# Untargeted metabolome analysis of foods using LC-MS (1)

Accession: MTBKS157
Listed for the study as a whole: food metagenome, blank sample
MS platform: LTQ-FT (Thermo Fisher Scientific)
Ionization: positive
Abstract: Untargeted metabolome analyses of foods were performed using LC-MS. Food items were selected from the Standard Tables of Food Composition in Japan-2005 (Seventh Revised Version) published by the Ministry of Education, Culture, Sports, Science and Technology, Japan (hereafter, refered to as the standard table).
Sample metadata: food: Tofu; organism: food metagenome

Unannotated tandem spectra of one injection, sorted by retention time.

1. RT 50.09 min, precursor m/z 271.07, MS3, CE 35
'120.846' '20'
'144.962' '130'
'148.978' '265'
'152.914' '704'
'159.028' '115'
'165.080' '24'
'187.015' '76'
'197.132' '47'
'203.240' '22'
'215.119' '999'
'225.055' '55'
'227.139' '43'
'229.156' '70'
'243.049' '599'
'253.085' '385'

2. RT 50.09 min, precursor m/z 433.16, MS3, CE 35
'271.143' '999'

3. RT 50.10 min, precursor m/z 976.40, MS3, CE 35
'384.203' '20'
'542.225' '60'
'544.408' '192'
'559.809' '43'
'560.425' '106'
'570.265' '57'
'588.274' '999'
'605.261' '225'
'714.335' '35'
'722.301' '27'
'730.470' '36'
'750.275' '21'
'768.395' '375'
'813.405' '34'
'893.211' '25'
'912.311' '28'
'930.413' '188'
'948.376' '257'
'958.383' '159'
'959.457' '25'

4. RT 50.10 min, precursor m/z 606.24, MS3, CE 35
'205.052' '25'
'273.167' '36'
'328.386' '20'
'342.245' '30'
'356.336' '30'
'402.266' '87'
'425.056' '34'
'477.632' '51'
'505.226' '308'
'541.963' '21'
'544.401' '75'
'560.250' '83'
'561.094' '21'
'562.385' '158'
'570.304' '213'
'578.400' '36'
'588.369' '999'

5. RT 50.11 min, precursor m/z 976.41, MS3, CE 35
'301.134' '23'
'358.067' '20'
'384.126' '44'
'461.364' '29'
'542.246' '103'
'544.319' '174'
'560.309' '118'
'570.245' '35'
'588.273' '999'
'605.302' '279'
'606.252' '29'
'669.374' '24'
'714.506' '26'
'750.322' '29'
'768.463' '353'
'813.204' '54'
'930.459' '183'
'931.400' '23'
'948.459' '279'
'958.442' '137'
'959.313' '23'

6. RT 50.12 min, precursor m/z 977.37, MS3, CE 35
'384.175' '33'
'451.203' '30'
'505.179' '28'
'542.228' '136'
'544.337' '169'
'560.312' '114'
'570.348' '34'
'588.304' '999'
'589.211' '45'
'605.280' '373'
'606.398' '37'
'714.525' '30'
'750.534' '23'
'768.455' '416'
'769.379' '29'
'813.360' '31'
'930.415' '190'
'931.543' '53'
'948.426' '286'
'949.492' '42'
'958.391' '225'
'959.538' '75'

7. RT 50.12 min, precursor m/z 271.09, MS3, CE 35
'133.133' '28'
'144.925' '109'
'148.968' '313'
'152.944' '810'
'154.037' '45'
'158.988' '150'
'169.098' '23'
'187.046' '70'
'197.072' '31'
'203.209' '60'
'215.033' '999'
'216.007' '137'
'225.133' '119'
'227.206' '35'
'229.137' '120'
'243.069' '759'
'244.141' '67'
'253.076' '419'
'254.125' '50'

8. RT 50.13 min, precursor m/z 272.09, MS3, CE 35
'120.918' '31'
'134.121' '46'
'144.966' '44'
'146.090' '101'
'149.032' '148'
'149.980' '159'
'153.000' '449'
'154.004' '177'
'159.095' '82'
'160.021' '81'
'166.030' '30'
'182.087' '66'
'186.914' '40'
'188.156' '115'
'215.081' '216'
'216.060' '999'
'226.062' '101'
'228.068' '48'
'230.167' '175'
'244.036' '773'
'254.121' '442'
'272.091' '47'

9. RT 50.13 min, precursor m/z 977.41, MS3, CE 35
'507.578' '36'
'543.413' '67'
'544.397' '100'
'545.308' '188'
'560.430' '132'
'561.326' '82'
'587.724' '73'
'588.345' '512'
'589.364' '999'
'605.291' '186'
'606.335' '267'
'607.312' '54'
'752.566' '50'
'768.530' '162'
'769.328' '489'
'814.394' '55'
'878.175' '43'
'914.512' '34'
'931.374' '265'
'932.448' '36'
'949.493' '534'
'959.475' '280'

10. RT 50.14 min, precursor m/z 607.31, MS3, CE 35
'188.315' '57'
'203.490' '34'
'205.064' '149'
'264.842' '47'
'269.046' '79'
'302.370' '60'
'402.256' '81'
'403.472' '62'
'416.369' '53'
'419.612' '64'
'461.325' '38'
'489.388' '74'
'506.398' '485'
'545.376' '131'
'560.537' '62'
'561.396' '149'
'563.394' '112'
'571.346' '102'
'578.343' '40'
'579.611' '47'
'589.346' '999'
'590.453' '35'

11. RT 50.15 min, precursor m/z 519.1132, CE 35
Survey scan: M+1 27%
'271.047' '999'

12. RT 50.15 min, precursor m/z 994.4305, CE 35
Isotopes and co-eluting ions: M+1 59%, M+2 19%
'562.300' '33'
'588.354' '82'
'605.571' '25'
'606.278' '97'
'623.122' '42'
'786.324' '32'
'958.365' '46'
'966.431' '20'
'976.401' '999'
